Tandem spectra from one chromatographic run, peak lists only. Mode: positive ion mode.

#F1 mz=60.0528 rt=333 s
strong (>30%): 60.0527
weak (<5%): 54.0059

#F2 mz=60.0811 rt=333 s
strong (>30%): 60.0810
weak (<5%): 54.0059

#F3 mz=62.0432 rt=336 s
strong (>30%): 62.0432
weak (<5%): 57.9668

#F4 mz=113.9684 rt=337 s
strong (>30%): 72.9371 90.9477
medium (5-30%): 91.0573 108.9582 113.9691
weak (<5%): 73.0468 77.9919 75.9948

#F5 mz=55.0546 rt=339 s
strong (>30%): 55.0546 53.0389
medium (5-30%): 53.0026
weak (<5%): 51.0233

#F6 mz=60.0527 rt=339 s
strong (>30%): 60.0528
weak (<5%): 52.9845

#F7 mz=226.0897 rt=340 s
strong (>30%): 141.9779 226.0898
medium (5-30%): 158.9937 184.0251 113.0595 118.9622 201.0411 159.9887 161.0099 191.8424 72.9760 83.9402

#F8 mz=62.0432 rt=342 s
strong (>30%): 62.0432
weak (<5%): 57.7109

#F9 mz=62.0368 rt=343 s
strong (>30%): 62.0369
weak (<5%): 55.1608

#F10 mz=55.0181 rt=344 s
strong (>30%): 53.0389 53.0025
medium (5-30%): 55.0181

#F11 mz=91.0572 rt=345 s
strong (>30%): 72.9371 91.0580
medium (5-30%): 73.0467 79.0210
weak (<5%): 81.0002

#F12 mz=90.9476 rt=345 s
strong (>30%): 72.9371 90.9476
medium (5-30%): 73.0467 79.0209
weak (<5%): 65.0387

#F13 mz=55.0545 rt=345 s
strong (>30%): 55.0546 53.0389
medium (5-30%): 53.0026

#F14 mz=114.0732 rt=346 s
strong (>30%): 72.9371 90.9476
medium (5-30%): 91.0573 108.9582 72.0808 73.0467

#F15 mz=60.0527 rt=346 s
strong (>30%): 60.0528
weak (<5%): 54.0058

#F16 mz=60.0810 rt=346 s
strong (>30%): 60.0810
weak (<5%): 54.0058

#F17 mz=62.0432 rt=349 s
strong (>30%): 62.0432
weak (<5%): 58.0894

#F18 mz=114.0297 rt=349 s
strong (>30%): 72.9371 90.9477
medium (5-30%): 108.9583 91.0574 114.0300

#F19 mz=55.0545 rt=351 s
strong (>30%): 55.0545 53.0389
medium (5-30%): 53.0025

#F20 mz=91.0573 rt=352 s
strong (>30%): 72.9371 91.0579
medium (5-30%): 73.0468
weak (<5%): 79.0209

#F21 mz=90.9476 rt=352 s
strong (>30%): 72.9371 90.9477
medium (5-30%): 73.0468 79.0210
weak (<5%): 81.0000

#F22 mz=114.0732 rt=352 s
strong (>30%): 72.9371 90.9476
medium (5-30%): 108.9582 91.0573

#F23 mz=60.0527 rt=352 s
strong (>30%): 60.0528
weak (<5%): 54.0060 52.9330

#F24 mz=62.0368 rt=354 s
strong (>30%): 62.0369
medium (5-30%): 59.5212
weak (<5%): 53.4007

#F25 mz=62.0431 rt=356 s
strong (>30%): 62.0433
weak (<5%): 51.9373 59.7793

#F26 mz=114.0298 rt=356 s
strong (>30%): 72.9371 90.9476
medium (5-30%): 91.0573 108.9582 114.0300
weak (<5%): 73.0468

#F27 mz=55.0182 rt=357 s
strong (>30%): 53.0389 53.0025
medium (5-30%): 55.0182 51.0233

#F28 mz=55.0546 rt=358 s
strong (>30%): 55.0546 53.0389
medium (5-30%): 53.0025

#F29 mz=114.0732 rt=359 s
strong (>30%): 72.9371 90.9476
medium (5-30%): 108.9582 91.0573

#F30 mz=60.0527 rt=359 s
strong (>30%): 60.0528
weak (<5%): 54.0059

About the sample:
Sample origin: Homo sapiens
Sample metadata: method: LC-MS/MS positive, data-dependent MS2 setting IE1; material: serum (reference material SRM 971)
Dataset: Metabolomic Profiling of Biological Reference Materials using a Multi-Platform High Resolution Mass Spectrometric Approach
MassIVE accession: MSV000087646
